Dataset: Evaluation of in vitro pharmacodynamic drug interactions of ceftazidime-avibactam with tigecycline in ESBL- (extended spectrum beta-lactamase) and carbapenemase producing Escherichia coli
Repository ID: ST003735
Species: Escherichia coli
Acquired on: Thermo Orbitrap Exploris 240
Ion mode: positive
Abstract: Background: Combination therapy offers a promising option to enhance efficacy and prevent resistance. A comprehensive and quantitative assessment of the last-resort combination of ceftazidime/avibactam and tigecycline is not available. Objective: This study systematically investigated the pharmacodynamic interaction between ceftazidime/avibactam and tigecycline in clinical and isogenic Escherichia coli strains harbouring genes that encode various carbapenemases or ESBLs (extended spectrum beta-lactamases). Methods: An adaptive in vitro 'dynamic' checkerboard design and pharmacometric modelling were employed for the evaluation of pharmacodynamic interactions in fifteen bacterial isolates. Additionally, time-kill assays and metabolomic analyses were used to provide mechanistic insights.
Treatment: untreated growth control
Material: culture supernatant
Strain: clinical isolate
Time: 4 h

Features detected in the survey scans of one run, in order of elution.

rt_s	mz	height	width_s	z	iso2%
865	397.2380	9.8e5	11	-	-
865	652.8194	9.3e5	11	2	-
865	669.6608	7.7e5	12	-	-
867	147.1125	3.5e6	7	-	-
867	190.6180	2.5e6	9	2	-
867	699.8505	8.1e5	10	2	-
868	391.1932	1.8e6	9	1	-
868	613.3290	6.5e5	23	1	-
868	269.1604	6.5e5	15	-	-
869	199.1313	4.5e6	9	2	-
869	319.1719	1.0e6	7	1	-
869	419.2370	8.0e5	8	1	-
869	793.5023	7.0e5	6	1	-
870	89.1071	2.9e6	5	-	-
870	360.1985	2.5e6	7	1	-
870	590.8059	7.6e5	15	2	-
871	322.7077	8.7e5	11	2	-
872	397.2416	7.7e5	12	-	-
872	700.4086	5.5e5	6	1	-
873	416.2974	6.1e6	10	1	2
873	118.0860	4.4e6	6	-	-
873	89.1071	4.2e6	6	1	-
873	208.6524	4.1e6	9	2	-
873	90.0548	2.0e6	9	-	-
873	551.3026	2.3e6	6	1	-
873	305.1581	1.2e6	6	-	-
873	277.1522	9.3e5	6	-	-
873	259.1286	7.3e5	6	-	-
873	298.1368	5.5e5	9	1	-
874	607.3145	7.6e5	6	-	-
875	251.1662	5.9e5	8	2	-
876	266.1658	1.2e6	16	2	-
877	166.0860	5.2e6	42	-	-
877	70.0649	3.7e6	18	-	-
877	132.0653	1.2e6	12	-	-
877	222.6555	5.7e5	8	2	-
878	218.1496	3.7e6	6	1	-
878	147.1125	3.3e6	11	-	-
878	90.0548	1.7e6	4	-	-
878	639.8115	7.3e5	13	2	-
879	276.1658	2.2e6	6	1	-
879	216.1339	1.2e6	6	1	-
879	235.1417	6.6e5	6	-	-
879	256.1264	5.4e5	6	-	-
880	118.0861	4.0e6	33	-	-
880	363.1869	6.3e5	8	1	-
882	291.1658	1.1e6	7	1	-
882	471.3282	6.3e5	8	1	-
882	175.1187	5.0e5	66	-	-
883	531.3241	9.4e5	15	-	-
883	333.1764	5.2e5	8	-	-
884	494.2456	6.8e5	13	2	-
884	402.2091	6.2e5	8	1	-
885	828.4011	8.9e5	13	2	-
885	503.3181	8.8e5	7	1	-
885	275.1711	3.0e6	6	1	-
885	147.1126	3.0e6	11	-	-
885	303.1771	2.1e6	6	1	-
885	388.2914	1.2e6	8	1	-
885	100.0755	8.6e5	340	-	-
888	248.1602	3.6e6	6	1	-
888	316.6895	2.4e6	10	2	-
888	632.3715	7.8e5	9	1	-
889	480.2389	1.0e6	10	1	-
890	262.1395	4.0e6	6	1	-
890	719.8539	1.9e6	12	2	-
891	290.1455	3.2e6	5	1	-
891	132.0653	1.0e6	20	-	-
891	433.2036	7.9e5	6	1	-
891	287.1479	7.7e5	8	2	-
891	573.2882	7.0e5	8	-	-
892	262.1506	4.5e6	5	1	-
892	70.0650	3.7e6	14	-	-
892	416.2976	1.9e6	7	1	-
892	74.0599	5.5e5	58	-	-
892	294.6764	5.0e5	7	2	-
893	374.2758	1.6e6	7	1	-
893	217.1180	1.2e6	6	1	-
893	208.6524	1.1e6	9	2	-
893	129.1020	9.2e5	8	1	-
893	119.1177	8.9e5	6	-	-
893	84.0806	8.5e5	23	-	-
893	480.5732	7.3e5	12	-	-
893	235.1416	5.6e5	6	-	-
894	377.1663	7.1e5	7	1	-
894	405.1977	6.6e5	6	1	-
895	445.3129	8.6e5	8	1	-
895	513.2719	5.8e5	11	2	-
895	431.2357	5.3e5	7	1	-
897	150.0583	2.7e6	6	-	-
897	261.1555	6.3e5	6	-	-
898	436.7324	7.6e5	13	2	-
898	390.2093	5.4e5	7	-	-
899	361.1827	2.2e6	6	1	-
900	147.1126	2.6e6	14	-	-
900	199.1314	5.4e5	8	2	-
901	90.0548	1.9e6	20	-	-
903	333.1765	6.2e5	6	-	-
905	72.0806	3.7e6	4	-	-
905	84.0806	6.2e5	5	1	-
